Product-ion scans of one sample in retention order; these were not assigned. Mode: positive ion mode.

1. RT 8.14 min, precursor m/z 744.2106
685.4732|100
318.1686|81
254.1575|68
709.3739|66
272.1611|62
625.4650|52
684.4453|49
686.4807|49
203.0681|47
336.1746|46
658.4267|46
379.2255|45
491.3450|45
632.3524|43
158.9584|42
295.1592|42
226.1543|41
340.1454|41
575.3456|37
572.3100|37
273.1474|36
380.2155|36
255.1273|36
242.9575|34
385.2560|34
664.4983|33
175.1345|33
512.2930|33
249.1652|32
319.1618|32
663.4910|32
294.9454|30
147.1129|30
291.1499|30
232.1339|29
223.1275|28

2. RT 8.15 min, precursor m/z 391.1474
149.0221|100
279.1561|28
150.0236|25
121.0285|16
151.0256|13
389.2441|12
122.0316|11
364.1956|11
389.1773|11
389.3226|11
167.0314|10
267.1566|10
277.1279|10
158.0145|7
373.1801|7
229.0595|4

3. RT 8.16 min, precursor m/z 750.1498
709.3799|100
711.3796|59
710.3822|46
712.3809|19
693.3477|18
695.3447|11
694.3492|8
653.3152|5
655.3149|5
387.2098|5
696.3450|4
713.3817|3
315.0592|2
333.0694|2
639.2859|2
487.1733|2
251.0898|2
654.3254|2
631.4144|2
656.3255|2
521.2216|2
747.4985|2
523.2255|2
317.0546|2
505.1932|1
331.1508|1
709.2595|1
489.1848|1
388.2127|1
441.3016|1
316.0569|1
632.4341|1
473.1485|1
637.2877|1
173.1327|1
449.1488|1

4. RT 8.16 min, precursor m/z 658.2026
246.1449|100
598.4075|98
292.1526|75
274.1452|59
486.2786|50
374.1587|48
228.1348|46
546.3017|43
599.4184|41
201.1246|39
256.1341|39
247.1363|36
200.1412|28
219.1369|27
310.1647|25
487.2852|24
293.1576|23
275.1472|23
150.1255|22
538.3763|21
547.3018|20
229.1260|19
314.1316|19
427.2626|16
147.0745|15
159.0796|14
434.1834|13
230.1517|13
121.0594|13
311.1711|12
353.2170|12
192.0800|12
403.1936|12
375.1722|11
426.2597|11
334.1674|11

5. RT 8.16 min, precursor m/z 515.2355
143.0152|100
115.0215|30
144.0155|22
161.0280|13
104.9994|13
513.4146|12
354.2445|11
145.0099|10
133.0308|10
134.9019|9
107.9021|8
254.9662|8
513.3224|7
279.1626|7
241.0137|7
392.2657|6
231.0943|6
119.0119|6
301.1620|6
513.3337|6
146.0137|6
447.3209|6
501.3402|5
513.2419|5
391.2729|5
512.4126|5
513.3857|5
105.9572|5
162.0328|5
475.3311|5
106.0043|4
122.0931|4
512.4712|4

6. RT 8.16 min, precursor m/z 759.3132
391.2801|100
392.2825|29
757.5168|15
279.1551|9
757.4664|5
393.2827|5
714.3926|3
537.4069|3
289.1300|2
451.2485|2
434.2213|2
175.0770|2
401.1534|2
361.2049|2
248.1384|2
107.9724|2
141.9143|2
158.1296|2
569.3795|2
392.3761|2
417.3021|2
139.0575|2
545.3602|2
167.0262|2
391.3852|2
412.2631|2
715.9900|2
147.1157|2
285.9609|2
390.4623|2
434.8769|2
699.4984|2
277.1544|2
282.1937|2
375.1282|2
393.0584|2

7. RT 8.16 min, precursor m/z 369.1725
99.0448|100
127.0403|79
219.1089|24
109.0235|23
145.0493|20
301.2069|19
128.0402|14
100.0991|8
101.1373|3
172.9084|2

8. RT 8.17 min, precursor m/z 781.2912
391.2806|100
413.2659|66
414.2658|55
779.4976|46
537.3904|30
190.1490|24
255.1665|24
156.0193|23
415.2667|22
283.0101|21
373.1071|21
764.2943|21
727.4753|21
287.0726|20
392.2842|20
280.1612|19
777.5327|18
221.2560|18
269.9781|18
417.3671|18
649.9155|18
148.1144|18
296.2362|18
318.1256|18
171.7927|17
199.0021|17
294.1571|17
391.1982|17
551.2511|17
778.5931|17
136.0672|16
413.3594|16
107.0520|16
163.1164|16
300.9134|16
619.2894|16

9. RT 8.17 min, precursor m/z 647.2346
147.1154|100
537.3939|67
291.1116|66
347.1781|64
235.0529|49
592.3931|41
348.1843|38
218.1319|38
441.2924|37
281.1345|34
538.3366|34
189.1579|33
591.3655|27
294.1298|26
442.2956|24
426.2167|24
153.8123|23
253.1073|23
606.2123|22
281.1048|22
538.4016|22
189.0829|21
236.1341|21
195.0629|20
282.1268|20
588.3853|20
645.4819|20
130.1568|20
133.9811|20
311.0794|20
644.4269|20
103.0781|19
129.9843|19
305.1820|19
479.2794|19
635.5601|19

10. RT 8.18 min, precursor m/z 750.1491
709.3804|100
711.3798|43
710.3826|39
693.3483|14
712.3843|14
694.3536|7
695.3465|7
696.3511|4
653.3190|3
713.3895|3
487.1779|2
654.3174|2
655.3050|2
489.1779|2
331.1448|2
631.4305|2
523.2257|2
447.1520|2
632.4320|1
387.2089|1
471.1436|1
449.1433|1
505.1919|1
388.2043|1
709.2651|1
521.2265|1
335.0671|1
269.0930|1

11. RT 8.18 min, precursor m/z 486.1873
374.2268|100
375.2319|29
262.1055|14
376.2348|8
365.8842|8
483.3568|8
245.1316|7
343.2137|7
174.1277|7
450.2684|7
138.8722|7
175.1195|6
263.0929|6
373.8958|6
244.0919|6
484.2862|6
336.2144|6
101.9436|6
160.8418|6
196.1988|6
373.7227|5
180.1139|5
444.3751|5
375.1612|5
480.0425|5
373.6649|5
374.3077|5
440.2646|5
187.0332|5
227.1208|5
367.7139|5
377.3753|5
481.8146|5
239.0434|4

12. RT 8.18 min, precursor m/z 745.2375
709.3804|100
693.3444|16
685.4739|8
491.3407|7
318.1742|6
295.1678|5
251.0889|5
664.4952|5
260.1280|5
447.1443|4
379.2208|4
387.2062|4
709.2192|3
684.4424|3
686.4934|3
521.2311|3
529.3566|3
300.1623|3
572.3118|3
378.1895|3
153.0528|3
305.8397|3
463.3104|3
333.2274|3
168.1420|3
630.3777|3
743.5546|3
625.4628|3
463.2319|3
551.3615|3
664.4559|3
425.9130|3
487.1811|3
333.0701|2
180.1539|2
190.0508|2

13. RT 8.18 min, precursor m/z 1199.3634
219.1793|100
921.5919|74
922.5815|49
563.2084|46
923.6026|37
474.2255|35
242.1554|33
537.3353|33
537.3967|33
220.1772|33
390.0733|30
270.9766|29
312.1265|29
906.5520|29
691.9059|28
410.1812|28
788.5070|28
900.6185|27
245.0786|26
927.3930|26
620.2678|25
1127.8251|25
226.9499|24
777.4299|23
785.3509|23
1149.9635|23
301.1760|22
648.3945|22
708.4267|22
1056.5071|22
687.2908|22
1137.8601|22
304.1920|21
447.2201|21
538.3870|21
565.2177|21

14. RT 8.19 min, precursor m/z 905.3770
537.3937|100
538.3965|41
539.3940|21
184.8918|11
903.5994|10
901.6382|8
391.2852|8
123.9431|7
321.1076|7
275.0946|7
166.0939|6
356.1428|6
537.2245|6
540.4012|6
582.3759|6
162.2026|6
341.0269|6
392.2777|6
572.4139|6
222.1719|6
360.2411|5
393.2205|5
564.3426|5
440.3397|5
445.2440|5
470.4449|5
537.6398|5
589.4579|5
151.0746|5
117.0917|5
275.0413|5
293.0931|5
125.1047|5
284.7473|5
441.3343|5
561.1462|5

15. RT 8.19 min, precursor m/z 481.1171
148.1111|100
223.1154|54
116.0550|37
222.1129|33
176.1077|31
372.0700|27
478.3259|26
408.1802|25
118.0672|24
121.0639|24
158.0947|24
195.1214|24
166.1298|23
172.1217|23
204.0882|23
120.0827|21
177.1055|21
204.1081|21
176.1321|21
479.3229|21
137.0907|20
168.1058|20
374.2328|20
413.4892|20
240.1094|20
331.8021|19
479.3668|19
174.1093|18
425.2847|18
194.1146|18
227.2018|16
366.1926|16

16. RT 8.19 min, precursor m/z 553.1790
550.6386|100
486.3487|97
202.1272|79
175.1149|68
355.2673|62
248.1297|55
551.4039|54
551.6319|49
230.1142|43
487.3499|43
551.3466|41
311.2893|37
133.0612|35
170.9564|35
185.1029|35
198.1188|35
199.0949|35
467.3892|35
314.1905|34
321.3323|34
489.2482|34
551.0178|34
203.1197|33
225.1223|33
309.2428|32
375.2209|32
374.2153|31
375.2517|31
222.1155|30
266.1405|30
121.0618|30
236.1259|30
207.1276|29
157.1027|28
193.1220|28
234.1211|28

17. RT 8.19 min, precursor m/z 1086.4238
572.3908|100
573.3951|74
574.4026|17
266.1380|12
288.1124|11
415.2313|7
477.3267|7
537.3854|7
1083.7833|7
1084.7197|6
248.1285|6
180.0311|6
165.0899|6
202.1152|5
357.1163|5
369.6744|5
396.2019|5
512.3669|5
221.1111|5
575.4119|5
917.5698|5
334.8946|5
401.2214|5
526.7762|5
443.2263|5
461.2706|5
462.2932|5
527.3063|5
460.1712|5
590.3280|5
460.2609|4
565.7194|4
119.0446|4
230.1212|4
239.1296|4
396.1742|4

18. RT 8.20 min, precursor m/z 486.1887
374.2296|100
262.1039|30
375.2316|26
244.0866|6
263.1021|5
377.2318|4
292.1531|4
376.2275|4
263.0538|3
365.2634|3
481.7223|3
245.2279|3
373.9069|3
265.8828|3
462.4705|3
251.7631|3
186.0517|3
281.8392|3
377.1931|3
398.1252|3
417.3628|3
472.0603|3
345.1629|3
257.8279|3
372.3882|3
474.2249|3
302.6904|3
120.1109|2
366.3674|2
376.3934|2
405.0452|2

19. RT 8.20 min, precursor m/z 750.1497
709.3788|100
711.3790|53
710.3829|50
712.3826|19
693.3484|15
694.3500|9
695.3481|8
713.3810|4
653.3124|4
631.4287|3
387.2033|3
696.3487|3
487.1828|2
654.3162|2
655.3166|2
331.1469|2
521.2159|2
505.1883|1
251.0872|1
269.0945|1
315.0559|1
656.3224|1
489.1686|1
488.1839|1

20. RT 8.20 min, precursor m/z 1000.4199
486.3535|100
537.3929|42
487.3578|21
538.3964|19
374.2287|7
539.3979|7
488.3618|6
375.2297|4
359.1158|4
997.6998|3
355.0726|3
489.3558|3
277.0216|2
486.4402|2
380.1327|2
320.2055|2
998.7074|2
277.2403|2
444.4669|2
262.1011|2
270.3148|2
527.3148|2
941.7208|2
133.8566|2
487.2158|2
497.4836|2
245.9390|2
637.7341|2
535.4585|2
341.1000|2
430.1785|2
539.1724|1
540.4173|1
660.4555|1
303.1338|1
341.7399|1

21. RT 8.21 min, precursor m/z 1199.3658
219.1733|100
921.6025|54
921.5616|43
538.4121|39
731.4282|38
563.2257|31
620.2735|30
688.4801|30
899.5966|28
203.1592|24
677.3340|24
158.9599|23
906.5449|22
383.8906|22
498.9052|22
675.3206|22
323.1899|21
432.1829|21
385.1277|21
1138.7853|20
220.1725|20
416.1844|20
900.6298|20
923.6257|20
539.3815|19
1195.9441|19
538.3999|19
900.5640|19
226.9436|18
619.2753|18
729.3036|18
952.2677|18
302.1816|18
1083.6616|18
619.3172|17
677.3859|17

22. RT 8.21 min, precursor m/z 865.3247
293.0894|100
168.1392|96
154.1133|95
197.9753|95
281.1212|86
445.2755|86
575.4123|84
809.3601|84
337.2585|82
482.2991|82
492.9084|82
537.3762|82
376.2776|80
415.7460|80
798.0526|80
357.2776|79
308.1863|75
405.1694|75
796.5464|75
549.3271|71
245.0845|70
294.1364|68
369.1728|68
149.1018|66
315.2105|66
353.1685|66
438.2409|66
252.8665|64
802.4386|64
217.0822|63
329.8432|63
397.2083|63
751.2377|63
137.0533|61
473.3368|61
692.3501|61

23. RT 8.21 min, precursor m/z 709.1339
537.3992|100
707.4870|77
383.1812|57
707.5796|56
592.3988|53
371.1104|50
706.5053|50
599.0589|49
219.1029|47
378.2607|47
571.1757|47
538.3761|45
153.1142|44
227.0965|41
265.9769|41
311.3039|41
323.0682|41
423.2917|41
707.1672|41
107.0885|40
218.0876|40
528.2795|40
601.3312|39
645.4228|39
705.4720|38
693.3550|37
409.3064|36
539.3850|35
357.1459|34
374.2379|34
411.0962|34
486.3463|34
523.2139|34
649.4128|34
695.9369|34
486.4034|33

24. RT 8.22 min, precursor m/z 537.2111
369.2085|100
370.2077|49
296.0410|33
283.7942|30
260.7928|29
438.0246|28
523.8201|28
220.0970|28
363.7948|28
273.2254|27
109.0327|27
209.1260|26
499.8797|26
374.2691|25
445.4287|25
244.0389|24
366.7030|24
529.6808|24
150.9474|24
178.0018|24
240.7882|24
259.1081|24
273.0083|24
405.7028|24
486.6760|24
490.3448|24
495.3156|24
139.0741|23
408.7150|23
409.1779|23
423.2266|23
528.7742|23
534.9709|23
184.8917|23
352.3965|23
139.1115|22

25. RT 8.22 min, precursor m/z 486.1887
374.2278|100
375.2316|48
262.1028|19
484.3911|6
269.9094|6
185.0460|6
281.1649|6
374.3076|6
379.3419|5
479.2054|5
134.9990|5
175.0717|5
185.1570|5
203.7868|5
283.0135|5
376.2415|5
263.1020|5
129.9873|5
360.7889|5
377.2398|5
359.1086|5
451.2998|5
177.0895|5
235.0444|5
339.2392|5
434.1426|5
165.0898|4
289.1997|4
142.0708|4
214.8287|4
254.2454|4
262.1437|4
402.8814|4
438.1454|4
241.1775|4
244.0954|4

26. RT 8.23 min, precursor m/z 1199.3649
219.1746|100
922.5809|32
538.4067|29
921.5729|26
899.6141|23
415.2149|20
538.3688|20
676.3456|19
220.1731|18
731.4166|18
912.5782|18
271.1534|17
565.3873|17
619.3326|17
1197.3015|17
931.9319|16
643.8006|16
1087.9714|16
129.0670|15
301.1655|15
487.3437|15
921.6089|15
1197.0123|15
261.1959|15
946.5958|15
1143.1967|15
158.8864|14
561.4147|14
619.2880|14
685.4474|14
729.3130|14
841.4438|14
1072.0315|14
530.9183|14
575.2744|14
900.6049|14

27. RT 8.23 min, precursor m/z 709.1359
707.4917|100
693.3540|59
705.5077|42
707.4435|38
679.8959|37
412.7447|33
160.1105|32
371.1556|31
462.9119|31
705.4666|29
577.3480|27
315.0624|26
459.3303|26
477.3294|26
705.0190|26
369.8809|25
537.3793|25
213.1023|25
656.4316|25
106.0535|23
323.1508|23
594.3823|23
706.4602|23
706.5096|23
176.0686|22
192.8538|22
311.1848|22
331.1353|21
357.1387|21
471.1530|21
538.4257|21
571.1477|21
539.4271|20
562.3913|20
707.5281|20
610.6161|20

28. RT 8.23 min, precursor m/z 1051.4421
537.3939|100
538.3964|45
539.3936|14
538.4642|4
538.5446|4
540.3905|3
533.3609|3
537.1552|3
466.5675|3
535.9380|3
670.4268|3
343.8443|3
538.2565|3
500.0533|3
282.0901|3
447.9484|3
1047.6365|2
535.3503|2
536.9753|2
154.9695|2
335.2041|2
374.1651|2
404.0288|2
436.2270|2
442.9873|2
357.1725|2
488.2976|2
519.3790|2
536.7401|2
537.5843|2
542.4777|2
500.9081|2
459.5393|2
480.2081|2
1048.6628|2
187.8070|2

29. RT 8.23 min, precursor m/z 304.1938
212.2385|100
213.2425|38
287.1435|32
134.9343|31
266.9550|31
138.0852|30
302.1854|28
186.0437|28
288.1798|27
241.2425|24
163.1134|22
289.0894|8
165.8810|4

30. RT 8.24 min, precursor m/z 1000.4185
486.3566|100
537.3956|35
487.3566|34
998.7286|25
997.7103|17
488.3540|15
538.3993|11
303.1653|11
372.0468|11
943.6526|10
538.4429|10
998.6257|10
116.0494|9
301.0585|9
374.1574|9
252.8730|9
355.1517|9
362.1588|9
180.0684|9
376.2238|9
349.1255|9
313.1082|9
756.5173|9
339.0522|8
832.5590|8
377.1625|8
408.3932|8
267.0916|8
337.2150|8
375.2208|8
197.9786|8
452.2089|8
888.6069|8
263.1122|8
332.1357|8
347.0219|8

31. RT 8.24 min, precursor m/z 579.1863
577.3715|100
411.1408|57
240.9573|53
576.3707|51
409.1445|43
574.7875|37
198.9460|34
573.2426|33
523.3192|30
410.1568|29
435.8903|29
273.1695|28
292.2112|28
326.3034|28
327.3793|28
302.8604|27
338.1879|27
242.9580|27
260.8925|26
186.0845|25
205.1985|25
505.3547|25
168.8860|25
274.9850|24
271.1993|23
158.9642|23
577.2046|23
241.1219|22
352.9945|22
355.1367|22
424.1935|22
470.3109|22
155.8876|21
311.2901|21
390.2186|21
467.2684|21

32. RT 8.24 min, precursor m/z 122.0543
107.0715|100
106.0646|36
120.0761|36
113.9683|34
108.0717|23

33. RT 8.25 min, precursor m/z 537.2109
369.2077|100
370.2144|60
364.8535|33
281.0685|32
411.9087|32
184.8920|31
491.7569|31
180.9805|30
467.2950|29
143.0168|28
384.7147|28
386.9118|28
348.8118|27
535.2582|27
371.1802|27
239.0345|26
282.2692|26
492.1895|26
248.8259|26
416.7337|26
483.0479|26
304.2514|25
429.4532|25
535.2986|25
337.3617|24
497.3161|24
524.0714|24
129.9845|23
249.7844|23
442.3221|23
448.3451|23
319.7826|22
278.8008|22
331.1176|22
390.4276|22
421.0353|22

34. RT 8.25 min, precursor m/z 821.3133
255.2241|100
217.0996|95
805.2676|91
818.6201|89
663.4886|86
388.2558|78
262.1481|75
372.2931|75
348.8118|72
529.3930|72
593.8883|71
161.1121|69
226.9513|69
283.2607|69
243.0050|68
317.1719|68
226.1742|65
476.7997|65
799.5283|65
277.2112|63
768.5382|63
658.3849|62
626.3422|60
819.7230|60
706.4529|58
786.9940|58
122.0933|57
478.2916|57
760.6737|57
786.5528|57
305.1753|55
818.5547|55
348.9085|54
415.2601|54
819.4495|54
630.4783|52

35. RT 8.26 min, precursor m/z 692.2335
632.4495|100
311.2859|59
498.3380|56
689.4879|38
386.2035|36
520.3186|35
633.4546|34
610.4592|33
390.2619|30
200.0893|30
211.0590|26
580.3422|26
611.4610|26
450.2708|24
463.3066|23
256.1536|22
421.2518|21
309.2816|20
452.2476|20
338.1554|20
339.1297|20
210.0749|19
200.1102|19
266.1333|19
267.1571|19
320.1528|19
656.9681|19
449.4373|18
133.0660|18
451.2722|18
193.0459|18
496.3002|18
661.4647|18
151.0454|17
284.8249|17
302.1597|17

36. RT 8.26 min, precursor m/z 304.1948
212.2366|100
274.1378|27
183.1236|25
260.1283|22
119.0881|18
287.1237|18
273.1238|17
113.0630|17
263.1158|16
196.9664|15
214.7911|15
213.1433|15
165.0722|13
302.1892|12
213.2275|10
304.1958|6
98.8527|2

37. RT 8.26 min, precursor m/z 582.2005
242.9548|100
579.3808|90
216.9521|73
580.3912|69
232.1276|62
423.1822|58
186.8865|56
190.9378|53
411.1577|51
226.9501|49
262.1449|49
425.2031|49
263.8718|47
389.2604|47
413.1537|47
569.1478|47
569.2570|47
579.5125|46
466.8735|44
580.3599|43
579.3113|42
169.0466|41
229.1472|41
282.2777|41
467.2348|40
573.5150|40
579.4790|38

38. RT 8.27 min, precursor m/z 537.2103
369.2003|100
477.9644|55
497.2798|52
408.7754|51
188.1099|46
487.3584|45
245.0757|43
296.3287|43
112.9571|42
148.9780|42
200.8539|41
320.1523|41
269.1448|40
269.2166|40
414.8540|40
498.2878|40
215.7808|39
447.7120|39
495.3244|39
535.3558|38
533.3930|38
156.0641|36
332.1646|36
333.1775|36
371.0992|36
398.1255|36
430.0632|36
261.1272|35
288.0413|35
490.5652|35
529.6395|35
356.6987|34
534.3246|34
535.4911|34
411.3023|33
433.4089|33

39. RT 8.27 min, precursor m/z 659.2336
599.4471|100
223.1433|78
269.1472|68
547.3337|61
487.3205|51
353.2085|41
465.3268|41
357.2507|39
600.4359|39
417.2695|37
354.2037|35
381.2719|35
306.2064|33
577.4486|31
245.1266|28
334.1344|28
657.4370|28
205.1303|27
418.2652|27
466.3269|25
274.1372|25
382.2742|25
333.1436|23
307.1985|22
335.1186|21
443.3273|20
211.0964|20
125.0245|18
175.0744|18
192.1772|18
336.1996|18
495.2845|18
549.3352|18
576.3728|18
291.1268|18
300.1302|18

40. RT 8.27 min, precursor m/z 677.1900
617.3953|100
279.0843|99
618.3989|87
449.2112|50
561.3397|50
297.0974|47
161.0929|45
233.0793|42
215.0630|41
255.0711|39
505.2751|39
159.0821|37
506.2841|34
207.1026|32
675.4462|32
280.0919|31
181.0874|29
387.3028|29
621.3676|29
476.0865|28
219.0627|28
609.3376|28
222.0858|27
339.1035|27
290.1564|27
298.0970|27
391.2061|27
193.0943|26
193.8861|26
261.0500|26
507.2922|26
179.0744|26
540.4029|26
237.0933|25
251.0796|25
269.0120|25

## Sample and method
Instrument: maXis
Preparation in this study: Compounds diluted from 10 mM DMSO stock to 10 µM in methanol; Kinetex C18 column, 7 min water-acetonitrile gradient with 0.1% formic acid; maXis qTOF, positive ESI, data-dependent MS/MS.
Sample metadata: run type: standard; method: Bruker maXis qTOF, positive ESI, C18 reversed phase LC-MS/MS; material: natural product library compound MLS001140853
Dataset: NIH Natural Products Library
Accession: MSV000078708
